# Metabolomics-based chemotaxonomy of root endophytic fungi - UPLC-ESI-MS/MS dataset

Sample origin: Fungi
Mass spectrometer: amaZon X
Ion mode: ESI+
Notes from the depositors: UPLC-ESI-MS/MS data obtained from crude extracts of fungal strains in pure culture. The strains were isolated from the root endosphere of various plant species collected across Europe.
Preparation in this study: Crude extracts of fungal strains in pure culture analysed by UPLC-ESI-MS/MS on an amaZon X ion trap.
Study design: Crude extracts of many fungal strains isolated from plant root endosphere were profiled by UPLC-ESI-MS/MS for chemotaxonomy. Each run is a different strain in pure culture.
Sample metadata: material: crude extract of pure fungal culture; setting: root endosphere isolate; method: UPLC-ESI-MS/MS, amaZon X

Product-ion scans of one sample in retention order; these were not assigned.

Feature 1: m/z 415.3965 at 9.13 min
119.1385   100 | 127.0129   13 | 133.0242   27 | 176.9908   11 | 229.0224   8 |
247.0221   8 | 251.0652   11 | 254.1200   16 | 271.1738   47 | 272.2072   8 |
277.0233   9 | 278.9870   13 | 294.9838   28 | 295.1146   9 | 296.0071   13 |
312.1102   16 | 314.0511   34 | 325.0530   9 | 387.1239   15 | 391.9317   14 |
393.1419   10 | 393.8321   15 | 396.1826   26 | 397.1395   56 | 398.0276   14 |
398.2739   12 | 413.1779   9 | 413.4810   11

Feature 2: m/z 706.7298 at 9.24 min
335.2094   1 | 380.2934   4 | 381.2018   1 | 398.2923   28 | 399.3317   6 |
400.2692   2 | 560.3254   100 | 561.3109   32 | 562.2935   5 | 563.4658   2 |
566.4543   1 | 669.1934   1 | 670.3389   2 | 678.1794   1 | 686.3667   3 |
687.2631   1 | 689.1375   2 | 690.1743   1

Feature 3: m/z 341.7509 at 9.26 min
138.0928   4 | 150.9594   3 | 155.0528   3 | 171.1467   2 | 177.9282   2 |
184.1732   16 | 186.2242   70 | 187.2300   8 | 198.1355   2 | 200.2012   100 |
201.1700   11 | 240.1780   3 | 243.0443   5 | 244.8968   3 | 276.1798   3 |
284.7718   4 | 295.2094   2 | 296.1960   4 | 297.8344   3 | 300.3669   4 |
305.1781   2 | 313.3344   2 | 321.2098   3 | 322.1289   3 | 323.3119   5 |
324.1466   2 | 324.3770   5 | 324.9295   4

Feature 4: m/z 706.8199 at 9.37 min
366.1497   1 | 366.3343   1 | 367.2216   1 | 380.3778   5 | 381.3288   4 |
398.2947   36 | 399.2919   7 | 441.2582   1 | 472.4905   2 | 494.2411   1 |
560.3386   100 | 561.3123   38 | 562.3324   10 | 565.4296   1 | 604.0220   1 |
662.4139   1 | 678.1618   2 | 687.1687   4 | 688.1379   1 | 688.4768   1 |
688.9796   2 | 704.4797   1

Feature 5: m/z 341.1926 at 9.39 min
137.0528   5 | 149.0219   3 | 155.1471   2 | 185.2402   2 | 186.2137   100 |
197.0842   3 | 198.1657   5 | 200.1898   56 | 201.1348   8 | 202.0527   3 |
204.8668   3 | 217.9705   2 | 224.8656   2 | 231.0845   4 | 239.1507   2 |
245.0536   2 | 256.1781   2 | 262.9278   2 | 280.1266   3 | 292.0782   4 |
293.1283   2 | 296.2582   5 | 304.2089   3 | 315.7722   3 | 321.3464   7 |
322.1660   6 | 323.2092   2 | 333.1160   5

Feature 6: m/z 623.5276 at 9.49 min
246.0221   3 | 295.0098   4 | 295.9907   3 | 351.0291   11 | 369.0721   55 |
405.2372   8 | 423.1650   100 | 424.1502   16 | 425.1667   3 | 441.1189   3 |
453.3033   3 | 477.2126   59 | 478.1950   14 | 495.1728   63 | 496.2580   3 |
507.0428   3 | 507.3392   3 | 531.2054   6 | 551.1506   79 | 552.1350   11 |
569.1871   80 | 569.5936   10 | 570.0992   13 | 570.3118   4 | 571.2114   6 |
576.2877   5 | 587.1153   3 | 604.1484   4

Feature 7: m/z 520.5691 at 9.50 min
184.0320   100 | 185.0479   3 | 502.2953   73 | 503.2649   17 | 504.1330   3

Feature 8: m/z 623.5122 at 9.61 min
349.1379   19 | 351.0360   10 | 369.1275   30 | 419.1815   17 | 423.1537   100 |
424.1789   19 | 441.1813   12 | 469.1821   11 | 477.2202   55 | 495.1721   49 |
538.0857   8 | 541.2095   9 | 551.1592   81 | 552.1542   21 | 569.1936   67 |
570.1797   20 | 577.1487   12 | 579.3838   9 | 586.1328   25 | 588.1646   9 |
592.4291   13 | 593.3337   14 | 594.4008   17 | 604.1885   76 | 605.1947   24 |
605.9443   16 | 606.2927   18 | 607.2828   18

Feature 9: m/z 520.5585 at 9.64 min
184.0604   30 | 185.0150   3 | 431.2863   6 | 432.2650   2 | 502.3277   100 |
503.2486   30 | 504.2711   4

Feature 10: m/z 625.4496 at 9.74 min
192.9284   4 | 212.9388   3 | 229.0095   3 | 262.9894   5 | 299.1451   10 |
301.1970   1 | 312.9919   4 | 315.1440   1 | 348.1125   1 | 349.1218   100 |
350.1043   15 | 351.1195   10 | 375.1781   1 | 419.1726   50 | 420.1784   11 |
421.1500   6 | 468.1509   5 | 469.1132   53 | 470.0978   10 | 471.1400   7 |
541.3347   1 | 542.2233   2 | 549.8036   1 | 571.1903   2 | 608.1623   2

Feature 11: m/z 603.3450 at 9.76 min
217.0929   66 | 251.0892   62 | 252.0566   13 | 261.2360   45 | 277.1791   100 |
293.0325   20 | 297.0771   12 | 307.0433   34 | 315.8736   15 | 327.1130   72 |
332.0649   18 | 335.1329   33 | 337.2638   15 | 353.1301   85 | 354.0853   21 |
371.1543   54 | 372.1086   18 | 397.1797   35 | 455.1533   16 | 473.1986   25 |
477.5530   12 | 491.2083   81 | 493.1559   15 | 545.2395   12 | 559.5905   26 |
584.1783   47 | 585.2103   24 | 586.1039   12

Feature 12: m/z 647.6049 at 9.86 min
545.1304   1 | 585.2808   3 | 586.1154   1 | 602.1467   1 | 603.1976   17 |
604.1482   5 | 611.1223   4 | 612.1262   1 | 628.1925   2 | 629.1586   100 |
630.1207   45 | 631.1556   8

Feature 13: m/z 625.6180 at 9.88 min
192.9907   8 | 223.0175   7 | 278.1096   7 | 299.0562   11 | 349.1021   100 |
350.1832   21 | 369.1133   20 | 370.0909   29 | 419.1721   66 | 420.0691   11 |
421.1076   7 | 423.1806   27 | 424.1335   59 | 425.2595   9 | 468.0945   6 |
469.0890   41 | 470.0797   12 | 471.1192   8 | 478.1875   30 | 479.1876   14 |
499.3739   7 | 530.9308   9 | 570.0509   10 | 570.2338   7 | 606.3889   11 |
607.0680   6 | 607.3383   11 | 609.1240   10

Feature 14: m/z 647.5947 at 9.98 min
221.1025   2 | 535.1923   1 | 559.2016   1 | 585.1068   2 | 586.1189   3 |
602.0762   1 | 603.1986   18 | 604.1959   5 | 605.2176   1 | 611.1326   3 |
612.3101   2 | 628.2148   1 | 629.1485   100 | 630.1589   31 | 631.1208   7

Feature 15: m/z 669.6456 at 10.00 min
196.1780   9 | 227.1218   13 | 236.8853   10 | 243.0538   19 | 257.1102   8 |
271.0897   16 | 287.1192   15 | 315.1531   19 | 331.1367   26 | 332.1440   10 |
375.1620   29 | 391.1325   13 | 419.1604   46 | 435.0762   23 | 463.1069   25 |
464.2480   11 | 482.3825   13 | 483.3801   20 | 500.3820   100 | 501.3337   22 |
557.2300   44 | 579.7100   9 | 597.2189   29 | 604.9474   10 | 611.0575   9 |
632.3580   10 | 651.1788   14 | 652.2253   9

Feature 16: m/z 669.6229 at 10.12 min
247.0841   24 | 287.1678   48 | 292.1157   20 | 310.0084   19 | 331.1116   19 |
393.0824   21 | 418.9937   24 | 419.1742   23 | 463.1027   21 | 483.4360   37 |
500.3998   100 | 501.3882   33 | 503.2093   20 | 513.0148   22 | 528.1615   19 |
571.4347   29 | 589.0856   20 | 597.1386   33 | 598.2700   32 | 612.2817   31 |
634.4437   26 | 647.5219   20 | 650.0241   43 | 650.2584   56 | 651.1139   62 |
652.2098   36 | 653.2957   75 | 662.1793   24

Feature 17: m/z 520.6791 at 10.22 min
184.0472   8 | 417.2988   33 | 418.2946   7 | 433.2943   100 | 434.2775   29 |
435.3600   3 | 461.2420   10 | 462.2491   4 | 501.3260   3 | 502.3236   3 |
503.3855   1 | 504.3289   8

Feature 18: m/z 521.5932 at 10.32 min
184.0453   21 | 185.0766   1 | 315.1051   1 | 365.1133   2 | 413.9280   1 |
417.2385   29 | 418.2681   4 | 432.3041   1 | 433.2766   100 | 434.2685   38 |
435.2372   3 | 445.2523   2 | 458.0844   1 | 461.2526   18 | 462.2235   5 |
504.3133   90 | 505.3256   21

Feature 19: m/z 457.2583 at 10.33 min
158.0752   20 | 231.1232   14 | 265.1415   4 | 273.9734   3 | 292.0247   6 |
294.0570   8 | 299.0270   3 | 310.1160   4 | 334.2574   7 | 340.3011   3 |
341.2615   3 | 344.0430   5 | 371.1093   4 | 374.0543   3 | 380.3192   25 |
381.3133   15 | 386.0934   3 | 388.3976   4 | 398.3366   95 | 399.3096   36 |
400.3180   4 | 412.1138   4 | 420.1625   5 | 422.2593   3 | 438.2158   100 |
439.1871   25 | 440.2135   7 | 441.2841   3

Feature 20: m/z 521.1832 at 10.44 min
184.0401   17 | 222.0883   3 | 266.0786   15 | 267.2359   2 | 305.0757   6 |
315.1345   2 | 356.2959   3 | 377.2542   2 | 395.3352   2 | 404.1588   2 |
417.2972   30 | 418.2941   9 | 433.2722   100 | 434.2888   39 | 435.2103   7 |
438.3135   2 | 448.3859   2 | 449.2113   2 | 461.2352   15 | 462.2183   5 |
474.4283   2 | 480.1022   2 | 486.1343   2 | 501.2595   2 | 502.2537   4 |
503.2908   2 | 504.2946   41 | 505.2115   3

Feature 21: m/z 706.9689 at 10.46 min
366.3754   2 | 380.3149   7 | 381.2546   2 | 398.2973   38 | 399.3393   10 |
400.3674   3 | 538.7737   2 | 559.4868   2 | 560.3264   100 | 561.3406   42 |
562.3292   9 | 563.2701   3 | 564.5210   1 | 565.5231   4 | 587.3555   5 |
588.3049   3 | 603.3391   2 | 639.3031   2 | 647.3004   5 | 647.4578   2 |
648.3435   2 | 665.6486   2 | 677.2706   1 | 683.3047   1 | 687.2283   4 |
688.2851   3 | 689.0738   2 | 704.5121   1

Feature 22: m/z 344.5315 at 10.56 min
100.0492   2 | 102.1320   67 | 108.8664   2 | 120.1325   100 | 121.0617   2 |
125.0844   1 | 160.1156   2 | 186.2156   3 | 207.0529   1 | 216.9606   2 |
240.2587   1 | 244.8338   1 | 245.0585   1 | 268.2920   6 | 281.1437   2 |
282.2277   4 | 283.0222   1 | 283.2611   4 | 298.2289   4 | 300.2843   96 |
300.8248   1 | 301.2791   11 | 302.3576   4 | 324.3846   3 | 325.2294   1 |
327.0999   4 | 328.1470   1 | 342.2319   4

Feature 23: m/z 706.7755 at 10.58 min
235.1603   1 | 291.1878   3 | 351.1539   2 | 366.3525   2 | 367.2820   3 |
380.2980   6 | 381.2746   3 | 382.4287   2 | 398.3283   42 | 399.2914   9 |
426.3263   1 | 440.3606   2 | 441.3336   2 | 560.3325   100 | 561.3427   36 |
562.3689   9 | 563.3046   3 | 565.5782   2 | 587.3736   3 | 617.2855   2 |
629.0912   2 | 686.2843   2 | 687.1852   3 | 688.3511   2 | 689.0804   2 |
689.3869   2 | 690.3171   2 | 704.4041   2

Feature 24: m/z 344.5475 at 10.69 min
102.0976   56 | 118.1122   7 | 120.0771   100 | 121.1203   10 | 123.1126   6 |
146.0220   5 | 184.1540   5 | 185.1962   7 | 186.2206   21 | 187.1737   13 |
201.0527   4 | 202.1290   8 | 216.9282   4 | 233.1469   3 | 244.8238   8 |
255.1156   4 | 265.1850   9 | 282.1950   7 | 284.0531   3 | 297.1470   4 |
298.2361   7 | 298.7720   3 | 300.2920   95 | 301.2285   23 | 311.9593   5 |
326.1076   6 | 326.3885   9 | 342.3121   12

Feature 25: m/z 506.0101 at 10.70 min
192.9493   7 | 194.9307   1 | 229.0794   6 | 243.0878   3 | 259.1146   2 |
299.1545   59 | 300.1066   11 | 301.1451   3 | 348.1212   5 | 349.1072   100 |
350.1477   18 | 351.0850   11 | 381.1212   8 | 421.2345   5

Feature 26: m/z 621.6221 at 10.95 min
289.0805   8 | 290.1157   5 | 307.1010   100 | 308.1149   15 | 319.2603   6 |
365.1267   5 | 384.0612   5 | 465.3598   6 | 492.8390   5 | 500.3418   7 |
520.2859   15 | 531.5843   5 | 536.3849   5 | 545.2688   5 | 574.3314   6 |
576.0950   5 | 581.1160   5 | 585.3395   40 | 586.3389   12 | 591.3893   7 |
593.2834   8 | 602.0320   10 | 602.3950   10 | 603.2389   18 | 603.4510   11 |
604.2755   17 | 604.5436   5 | 605.2665   15

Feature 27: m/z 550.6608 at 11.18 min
171.2088   4 | 180.0117   5 | 184.0407   6 | 236.0562   100 | 237.0786   15 |
238.1170   9 | 239.0680   3 | 266.0935   4 | 294.0780   15 | 295.0836   8 |
343.1809   5 | 393.0642   9 | 395.1422   4 | 398.3183   6 | 417.2331   3 |
448.2411   4 | 451.1924   3 | 452.3137   3 | 454.1490   4 | 479.0557   4 |
503.1577   6 | 505.2491   5 | 509.1157   4 | 522.3195   5 | 531.2916   4 |
532.3478   20 | 533.2386   23 | 534.3107   3

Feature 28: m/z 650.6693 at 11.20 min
236.0848   54 | 237.1092   8 | 266.1082   5 | 289.0480   6 | 294.1516   12 |
307.1769   5 | 317.1090   19 | 325.3795   5 | 333.0742   12 | 464.3517   10 |
480.4006   6 | 533.3977   4 | 548.3650   5 | 574.2617   7 | 575.2690   13 |
576.2115   7 | 591.3357   6 | 603.2594   8 | 604.3336   14 | 605.1122   7 |
613.1982   9 | 615.2103   4 | 630.2186   5 | 631.1806   100 | 632.1639   35 |
632.5753   7 | 633.3859   16 | 634.1451   4

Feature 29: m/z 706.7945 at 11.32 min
291.1474   1 | 345.2406   1 | 366.2593   5 | 380.3316   6 | 384.3890   1 |
398.3256   32 | 399.3444   9 | 525.2217   3 | 526.2710   2 | 560.3580   100 |
561.3121   33 | 562.3102   7 | 563.4465   2 | 564.5076   3 | 565.4091   3 |
566.4569   3 | 569.6531   1 | 587.3076   2 | 623.2014   1 | 634.2924   1 |
649.1791   1 | 665.8347   1 | 669.3014   4 | 686.9524   3 | 687.3397   2 |
688.2034   3 | 689.1718   5 | 704.3879   3

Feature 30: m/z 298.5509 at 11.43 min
103.0272   100 | 139.9906   55 | 143.1098   35 | 177.0840   23 | 189.1327   36 |
191.0533   37 | 256.2403   39 | 263.2770   9 | 268.2718   82 | 270.0843   66

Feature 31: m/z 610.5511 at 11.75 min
480.3474   36 | 481.3699   13 | 482.3042   3 | 498.3567   100 | 499.3305   29 |
500.2751   5 | 579.3605   2 | 591.2008   1

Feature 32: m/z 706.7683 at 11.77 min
380.2621   6 | 391.2224   2 | 398.3141   32 | 399.3326   10 | 500.1896   1 |
505.2877   1 | 520.0240   1 | 560.3162   100 | 561.3212   34 | 562.2972   6 |
563.4457   4 | 564.4458   2 | 565.2411   2 | 565.4530   5 | 566.4410   4 |
576.2405   2 | 591.3343   2 | 604.0549   2 | 642.0659   1 | 645.5061   1 |
659.3044   1 | 672.3669   2 | 674.1774   2 | 675.1821   2 | 678.4792   4 |
688.2212   2 | 689.0243   2 | 704.5005   2

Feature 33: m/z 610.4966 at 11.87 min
236.0910   2 | 269.9268   2 | 374.8109   1 | 479.9321   1 | 480.3261   32 |
481.3456   14 | 482.2747   3 | 498.3476   100 | 499.3534   30 | 500.3326   5 |
511.2053   1 | 576.4183   1 | 579.3063   1 | 591.2068   2 | 592.2614   2 |
593.3203   3

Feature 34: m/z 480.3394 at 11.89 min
151.0531   32 | 191.9396   61 | 229.9596   67 | 231.8342   41 | 327.9904   38 |
329.1219   50 | 335.1394   33 | 355.0377   55 | 363.1667   67 | 368.3342   31 |
379.2457   87 | 379.4529   36 | 386.3148   73 | 388.3343   33 | 393.1780   33 |
396.0570   35 | 406.9593   36 | 433.0240   41 | 436.1952   46 | 440.0860   47 |
446.1468   78 | 447.3031   53 | 459.6927   44 | 461.1462   100 | 462.1953   49 |
463.0193   74 | 463.3496   87 | 470.2730   48

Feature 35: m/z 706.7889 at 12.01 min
366.2887   2 | 380.2716   3 | 381.2590   5 | 389.0651   4 | 391.1718   2 |
398.3393   36 | 399.3148   13 | 400.2822   3 | 528.2273   2 | 560.3314   100 |
561.3087   43 | 562.3619   8 | 563.4666   5 | 563.7022   2 | 564.5681   5 |
565.4595   11 | 566.4095   3 | 587.2699   2 | 588.2517   2 | 621.2456   2 |
627.0630   2 | 649.2551   2 | 669.2912   2 | 670.3201   2 | 673.2320   4 |
678.4602   39 | 688.2390   3 | 689.3521   5

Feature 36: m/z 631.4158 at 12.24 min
269.0784   3 | 280.1047   1 | 503.1121   2 | 504.0799   1 | 529.0919   4 |
530.0703   2 | 543.1707   3 | 544.1057   1 | 547.0887   13 | 548.0648   3 |
551.1993   4 | 552.2101   2 | 557.1974   1 | 558.1205   1 | 569.2731   3 |
571.1450   2 | 577.1458   1 | 585.1914   10 | 586.1903   7 | 594.1595   3 |
595.1815   10 | 596.2485   3 | 597.2535   1 | 603.2344   2 | 612.2854   6 |
613.1828   100 | 614.1359   39 | 615.1606   7

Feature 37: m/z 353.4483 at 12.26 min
102.0521   11 | 113.0226   15 | 151.1781   43 | 167.0178   7 | 181.1776   22 |
185.1155   16 | 204.0506   17 | 204.9906   35 | 214.8966   23 | 224.9901   45 |
225.2841   18 | 235.1163   21 | 243.0208   14 | 258.1465   35 | 276.7722   34 |
278.8030   19 | 279.0595   17 | 294.0559   38 | 299.1133   12 | 299.3387   22 |
300.2090   33 | 305.2104   29 | 325.2361   8 | 333.2571   45 | 334.0613   83 |
335.1871   100 | 335.3743   26 | 337.1489   63

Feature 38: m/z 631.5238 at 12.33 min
215.0111   1 | 241.0553   1 | 268.9642   2 | 503.1128   2 | 504.0728   2 |
529.1117   6 | 543.1134   3 | 547.0530   13 | 548.0993   4 | 549.1377   1 |
551.1696   4 | 557.1409   2 | 558.0602   2 | 569.2418   3 | 570.0798   1 |
571.1791   4 | 578.1298   1 | 585.1787   11 | 586.1227   3 | 587.1583   3 |
594.4219   1 | 595.1809   9 | 596.2058   2 | 612.0493   1 | 612.3240   1 |
613.1730   100 | 614.1594   34 | 615.2430   7

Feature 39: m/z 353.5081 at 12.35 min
101.9878   15 | 127.1155   10 | 150.1778   14 | 171.1156   10 | 185.1153   9 |
186.2283   35 | 196.0520   10 | 202.8652   15 | 214.2029   16 | 233.1468   26 |
248.1153   12 | 253.1157   16 | 256.0753   18 | 278.1468   20 | 298.1461   14 |
309.2092   15 | 310.2605   15 | 310.9901   23 | 312.3032   30 | 330.9436   35 |
334.1708   100 | 335.0694   61 | 335.3062   12 | 351.2846   24

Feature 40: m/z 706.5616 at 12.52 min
380.1782   3 | 380.3851   2 | 398.3314   36 | 399.3904   7 | 560.3313   100 |
561.3223   30 | 562.2869   4 | 563.4905   14 | 564.4436   7 | 565.3615   6 |
565.5817   4 | 566.5307   6 | 645.2012   4 | 655.2352   5 | 659.4621   5 |
660.5115   9 | 668.3476   5 | 669.2400   2 | 669.4564   4 | 673.1380   23 |
674.2097   13 | 675.2752   7 | 687.1716   23 | 688.1477   7 | 688.3472   3 |
689.2489   2 | 690.4278   2 | 697.1732   3

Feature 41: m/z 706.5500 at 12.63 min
336.1837   2 | 366.2954   2 | 380.3068   3 | 398.3143   32 | 399.3273   13 |
531.2782   3 | 560.3414   100 | 561.3315   43 | 562.2650   6 | 563.4364   18 |
564.4897   7 | 565.4852   12 | 566.3887   4 | 571.3776   2 | 588.3868   3 |
647.2867   2 | 660.4288   10 | 661.4028   3 | 662.4846   3 | 668.4474   3 |
669.3994   5 | 674.1652   2 | 678.5563   3 | 680.3059   2 | 686.4384   3 |
687.0347   4 | 687.3166   5 | 689.4209   2

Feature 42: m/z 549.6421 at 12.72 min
236.0416   4 | 251.0826   7 | 270.2873   4 | 294.2520   7 | 298.3404   6 |
321.1993   5 | 343.1174   6 | 393.1926   10 | 401.2260   4 | 409.2768   5 |
419.1520   7 | 433.2199   6 | 438.2382   4 | 465.3299   7 | 479.2586   4 |
502.1879   4 | 503.1850   6 | 504.0744   6 | 505.2272   7 | 512.3278   7 |
513.1891   5 | 513.4396   5 | 514.2489   4 | 530.4475   5 | 531.3550   100 |
532.3353   42 | 533.1702   14 | 534.2954   4

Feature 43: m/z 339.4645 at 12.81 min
125.0894   2 | 139.0893   3 | 149.1326   4 | 153.0699   3 | 163.1087   4 |
167.1313   5 | 171.1410   3 | 177.1276   6 | 181.1162   4 | 185.0739   5 |
191.1815   3 | 199.1619   9 | 209.1178   3 | 213.1357   9 | 223.1515   6 |
227.1730   8 | 233.1867   3 | 237.1398   5 | 241.1135   8 | 251.2198   4 |
255.2146   10 | 265.1411   3 | 269.1463   8 | 283.2738   7 | 303.2682   39 |
304.2348   9 | 321.2786   100 | 322.2427   28

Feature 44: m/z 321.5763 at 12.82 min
109.1280   8 | 110.0414   2 | 121.1628   4 | 121.9907   2 | 123.1395   5 |
135.1375   8 | 137.0721   4 | 139.1630   3 | 149.1685   3 | 150.0467   3 |
151.1040   3 | 163.1366   6 | 165.0941   2 | 177.0158   2 | 191.1700   4 |
193.1012   3 | 205.2322   5 | 219.0802   11 | 221.1782   7 | 223.0278   2 |
225.2094   2 | 233.2199   9 | 247.1267   6 | 248.1595   2 | 251.8035   2 |
261.2067   2 | 303.2852   100 | 304.1994   24

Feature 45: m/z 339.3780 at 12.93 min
111.1428   5 | 135.1216   4 | 139.0824   8 | 149.1208   5 | 161.0842   5 |
168.8673   5 | 175.1945   6 | 177.0829   9 | 185.1685   6 | 191.0644   8 |
195.0747   8 | 211.1155   5 | 219.0885   5 | 221.1780   6 | 224.1157   5 |
247.1757   11 | 251.2574   8 | 255.1689   8 | 265.2995   6 | 269.1400   4 |
292.1165   6 | 295.0087   6 | 303.2725   57 | 304.2790   10 | 312.2231   5 |
321.2913   100 | 322.3443   21 | 331.8358   5

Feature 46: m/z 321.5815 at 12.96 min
107.0531   4 | 109.0294   16 | 113.1400   5 | 123.0525   18 | 125.0552   5 |
135.1103   5 | 137.1758   4 | 149.1130   17 | 205.0632   7 | 220.1786   8 |
247.2541   13 | 264.0841   10 | 285.1157   12 | 302.2728   4 | 303.2984   100 |
304.2744   5

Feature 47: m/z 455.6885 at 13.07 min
156.9766   5 | 200.1703   100 | 201.1665   16 | 231.1790   12 | 258.2405   5 |
262.1337   8 | 282.2432   12 | 296.9287   5 | 300.2512   32 | 301.2387   8 |
307.2094   6 | 314.0009   6 | 315.0754   5 | 355.1417   6 | 379.2030   6 |
387.1306   6 | 399.3560   6 | 409.3549   6 | 411.2652   7 | 417.9843   5 |
419.2173   6 | 420.3437   7 | 434.8059   6 | 436.1768   13 | 436.4561   11 |
436.9527   5 | 438.2903   68 | 439.2859   28

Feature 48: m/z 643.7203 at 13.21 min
283.2333   33 | 284.2614   30 | 305.0891   20 | 331.1542   22 | 339.2073   75 |
361.2525   50 | 397.0545   26 | 455.2634   21 | 479.2170   74 | 480.2835   79 |
481.2458   19 | 500.2327   23 | 512.3191   18 | 545.4170   20 | 570.3360   22 |
581.2270   18 | 585.1124   24 | 585.3668   20 | 599.1713   36 | 607.2655   31 |
608.4059   24 | 609.1805   42 | 624.3409   78 | 625.2755   100 | 626.1500   43 |
626.4340   20 | 627.1337   100 | 627.3080   19

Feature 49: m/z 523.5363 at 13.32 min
220.9310   20 | 251.1228   19 | 257.1410   52 | 266.1445   22 | 282.1394   15 |
283.0718   28 | 300.8328   17 | 302.1306   25 | 339.2309   54 | 365.2438   21 |
381.2435   100 | 382.2771   20 | 388.3350   19 | 403.3156   29 | 405.1469   15 |
422.3210   16 | 423.1621   17 | 434.3629   19 | 435.4066   23 | 436.2942   15 |
451.2542   18 | 463.2779   90 | 464.3233   52 | 465.2000   67 | 504.3489   91 |
505.4811   38 | 506.3321   31 | 507.3086   87

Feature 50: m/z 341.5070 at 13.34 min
103.1149   16 | 109.1358   71 | 111.1457   24 | 117.0725   11 | 121.0873   14 |
123.1504   52 | 125.0872   7 | 135.0571   10 | 137.1637   22 | 139.1393   10 |
149.0950   9 | 151.0380   10 | 163.0849   13 | 179.1601   8 | 181.1303   7 |
186.1549   13 | 187.0207   7 | 201.1559   8 | 249.1883   15 | 265.1578   15 |
267.2937   8 | 268.1960   10 | 285.2489   100 | 286.2173   17 | 305.2585   7 |
321.3136   25 | 322.2909   11 | 323.3513   28

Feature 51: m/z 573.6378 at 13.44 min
196.9906   17 | 199.1156   28 | 289.0531   24 | 291.0341   30 | 332.9905   23 |
335.3031   20 | 341.9906   31 | 353.1779   26 | 397.1468   21 | 431.2723   20 |
433.1156   35 | 449.9594   17 | 455.2984   27 | 460.1492   36 | 460.9905   32 |
461.2477   19 | 495.3348   18 | 529.3564   36 | 535.3408   27 | 536.3546   100 |
546.4280   26 | 554.3951   35 | 555.0668   46 | 555.4884   24 | 556.3719   28 |
556.5219   19 | 557.4612   30 | 564.7719   23
